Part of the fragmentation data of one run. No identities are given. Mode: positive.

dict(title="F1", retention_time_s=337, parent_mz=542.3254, mz_values=np.array([524.3235, 525.3248, 302.1605, 292.2254, 506.3132, 320.2238, 526.3297, 167.1425, 303.1607, 527.3300]), intensity_values=np.array([1000, 325, 117, 101, 81, 63, 63, 58, 35, 33]))

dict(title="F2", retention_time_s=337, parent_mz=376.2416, mz_values=np.array([376.2470, 152.0678, 208.1015, 191.1064, 313.1339, 304.8946, 374.1430, 288.1370, 333.1858, 172.0913]), intensity_values=np.array([1000, 83, 74, 72, 60, 56, 53, 48, 47, 46]))

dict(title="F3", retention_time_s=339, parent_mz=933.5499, mz_values=np.array([580.3058, 464.1871, 408.1620, 581.3077, 465.1874, 322.1254, 296.1230, 582.3071, 409.1622, 508.2939]), intensity_values=np.array([1000, 532, 375, 188, 162, 148, 128, 128, 127, 123]))

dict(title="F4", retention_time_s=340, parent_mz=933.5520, mz_values=np.array([580.3087, 408.1625, 581.3102, 336.1426, 324.1421, 464.1887, 281.0987, 409.1672, 465.1901, 582.3135]), intensity_values=np.array([1000, 484, 279, 247, 215, 215, 189, 169, 129, 116]))

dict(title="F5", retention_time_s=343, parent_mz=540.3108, mz_values=np.array([540.3165, 412.1975, 524.3206, 226.1070, 340.1760, 413.1990, 302.1610, 525.3242, 522.3042, 227.1130]), intensity_values=np.array([1000, 956, 681, 487, 368, 248, 207, 193, 121, 111]))

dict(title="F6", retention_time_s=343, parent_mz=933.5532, mz_values=np.array([580.3089, 408.1632, 581.3136, 336.1424, 409.1662, 464.1882, 324.1408, 322.1240, 281.0999, 351.1291]), intensity_values=np.array([1000, 922, 341, 298, 231, 192, 147, 104, 99, 89]))

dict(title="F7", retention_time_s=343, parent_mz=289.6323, mz_values=np.array([256.0479, 238.0371, 274.0555, 235.0824, 190.0382, 154.0181, 242.0294, 155.1436, 200.0688, 282.1513]), intensity_values=np.array([1000, 841, 566, 452, 347, 287, 275, 225, 213, 201]))

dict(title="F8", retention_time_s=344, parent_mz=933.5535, mz_values=np.array([408.1630, 580.3090, 581.3117, 409.1662, 324.1416, 464.1889, 336.1426, 281.0998, 582.3124, 351.1281]), intensity_values=np.array([1000, 812, 300, 213, 182, 157, 152, 112, 67, 67]))

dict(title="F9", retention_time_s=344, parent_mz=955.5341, mz_values=np.array([602.2906, 430.1420, 358.1239, 244.0568, 346.1234, 274.1056, 603.2924, 431.1486, 600.2772, 160.0341]), intensity_values=np.array([1000, 465, 403, 385, 372, 316, 272, 205, 175, 156]))

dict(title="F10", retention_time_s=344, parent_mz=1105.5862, mz_values=np.array([548.2834, 549.2838, 550.2916, 430.1477, 408.1682, 581.3145, 366.1553, 551.2924, 580.3146, 358.1197]), intensity_values=np.array([1000, 256, 141, 133, 112, 101, 91, 91, 77, 70]))

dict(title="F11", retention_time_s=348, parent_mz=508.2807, mz_values=np.array([508.2860, 392.1661, 393.1731, 322.2016, 506.2768, 179.1146, 346.1634, 341.1492, 307.0846, 452.0193]), intensity_values=np.array([1000, 675, 409, 156, 146, 141, 139, 135, 124, 124]))

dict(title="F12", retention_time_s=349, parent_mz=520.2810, mz_values=np.array([520.2878, 448.2708, 380.1669, 194.0783, 430.2566, 308.1482, 518.2632, 316.1882, 324.1412, 332.1876]), intensity_values=np.array([1000, 133, 122, 90, 88, 85, 73, 58, 52, 49]))

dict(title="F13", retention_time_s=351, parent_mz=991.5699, mz_values=np.array([963.6105, 602.2874, 851.7878, 848.5032, 226.9584, 380.1031, 821.0339, 905.5295, 987.1096, 789.5363]), intensity_values=np.array([1000, 985, 898, 884, 768, 724, 724, 724, 710, 695]))

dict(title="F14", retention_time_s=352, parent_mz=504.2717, mz_values=np.array([380.1779, 436.2673, 184.1007, 238.1438, 457.7033, 396.2029, 468.5439, 392.1674, 417.1772, 338.6723]), intensity_values=np.array([1000, 876, 467, 438, 423, 416, 416, 409, 387, 372]))

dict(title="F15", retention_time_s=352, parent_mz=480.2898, mz_values=np.array([480.2955, 440.0961, 438.5256, 417.7952, 478.2688, 163.0692, 308.9149, 408.1368, 324.0327, 368.0774]), intensity_values=np.array([1000, 135, 134, 130, 109, 107, 100, 98, 94, 94]))

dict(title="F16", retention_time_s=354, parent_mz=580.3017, mz_values=np.array([580.3076, 408.1625, 464.1875, 578.2925, 409.1682, 392.1678, 324.1415, 465.1922, 222.0748, 441.1599]), intensity_values=np.array([1000, 811, 396, 231, 207, 167, 144, 110, 66, 62]))

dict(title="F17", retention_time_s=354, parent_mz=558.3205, mz_values=np.array([524.3197, 412.1950, 540.3140, 302.1617, 525.3251, 558.3266, 300.1430, 556.3079, 541.3173, 180.1007]), intensity_values=np.array([1000, 861, 501, 328, 263, 248, 214, 203, 193, 186]))

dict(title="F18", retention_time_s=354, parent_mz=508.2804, mz_values=np.array([506.3064, 508.2873, 322.1976, 436.2623, 267.1378, 160.0332, 396.2298, 324.2148, 357.1955, 265.1280]), intensity_values=np.array([1000, 863, 238, 215, 188, 120, 96, 93, 90, 85]))

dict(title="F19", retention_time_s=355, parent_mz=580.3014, mz_values=np.array([580.3081, 408.1640, 464.1886, 409.1674, 324.1418, 392.1683, 578.2928, 281.0993, 441.1614, 465.1914]), intensity_values=np.array([1000, 911, 475, 276, 204, 177, 146, 126, 107, 101]))

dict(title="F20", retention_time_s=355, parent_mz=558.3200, mz_values=np.array([524.3201, 412.1970, 540.3173, 226.1076, 302.1608, 558.3279, 525.3250, 556.3165, 180.1028, 300.1428]), intensity_values=np.array([1000, 827, 570, 404, 293, 279, 274, 248, 215, 194]))

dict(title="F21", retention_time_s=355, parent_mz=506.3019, mz_values=np.array([506.3071, 504.7819, 504.2761, 266.1353, 392.1588, 176.0683, 436.2614, 321.1557, 204.1290, 267.1490]), intensity_values=np.array([1000, 186, 185, 171, 155, 140, 130, 129, 115, 84]))

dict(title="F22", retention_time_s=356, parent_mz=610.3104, mz_values=np.array([408.1661, 336.1433, 322.1225, 281.0985, 564.3152, 409.1650, 464.2014, 442.1646, 222.0712, 209.0744]), intensity_values=np.array([1000, 327, 268, 259, 221, 188, 188, 172, 167, 158]))

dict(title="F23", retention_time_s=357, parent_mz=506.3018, mz_values=np.array([504.2789, 266.1395, 504.7783, 176.0685, 264.1209, 392.1723, 223.0944, 440.0655, 169.0847, 238.0304]), intensity_values=np.array([1000, 554, 501, 291, 230, 211, 177, 158, 155, 152]))

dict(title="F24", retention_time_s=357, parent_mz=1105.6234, mz_values=np.array([564.3143, 562.2997, 565.3171, 563.3003, 418.1909, 566.3228, 492.2805, 408.1574, 533.0637, 380.1608]), intensity_values=np.array([1000, 432, 375, 162, 111, 84, 83, 74, 54, 53]))

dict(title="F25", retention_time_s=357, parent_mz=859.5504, mz_values=np.array([506.3090, 507.3084, 330.1271, 508.3172, 509.3075, 584.2864, 723.2370, 176.0673, 266.1391, 229.1273]), intensity_values=np.array([1000, 414, 116, 106, 105, 99, 67, 65, 64, 63]))

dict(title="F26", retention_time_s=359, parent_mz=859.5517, mz_values=np.array([506.3056, 507.3150, 578.2752, 562.2936, 508.3080, 512.2562, 160.0370, 563.3078, 600.2371, 606.2583]), intensity_values=np.array([1000, 286, 208, 183, 167, 156, 154, 133, 112, 107]))

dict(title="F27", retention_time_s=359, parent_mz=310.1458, mz_values=np.array([299.1427, 310.1487, 290.1378, 291.1394, 221.0844, 239.0935, 126.0924, 289.7314, 215.0942, 248.0579]), intensity_values=np.array([1000, 984, 909, 388, 375, 295, 243, 214, 191, 182]))

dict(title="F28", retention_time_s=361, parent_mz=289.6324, mz_values=np.array([221.0848, 215.1033, 154.0869, 241.1134, 239.0966, 126.0898, 257.1067, 172.0268, 259.1196, 223.1001]), intensity_values=np.array([1000, 885, 636, 560, 553, 510, 457, 421, 416, 402]))

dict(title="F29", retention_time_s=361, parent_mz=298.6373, mz_values=np.array([290.1378, 154.0883, 239.0947, 184.0680, 190.0621, 183.1367, 223.0860, 289.7166, 262.1034, 271.1116]), intensity_values=np.array([1000, 518, 333, 303, 290, 272, 263, 259, 250, 246]))

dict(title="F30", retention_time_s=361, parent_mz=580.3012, mz_values=np.array([580.3063, 408.1624, 578.2657, 336.1469, 398.1903, 354.1601, 464.1879, 160.0343, 216.0628, 392.1693]), intensity_values=np.array([1000, 940, 866, 644, 507, 355, 307, 290, 186, 163]))

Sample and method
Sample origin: Cyanobacteria
Acquired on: maXis
Preparation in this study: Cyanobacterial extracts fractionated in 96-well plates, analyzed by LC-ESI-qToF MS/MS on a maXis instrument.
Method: LC-ESI-qToF MS/MS, maXis
Dataset: Cyanobacteria
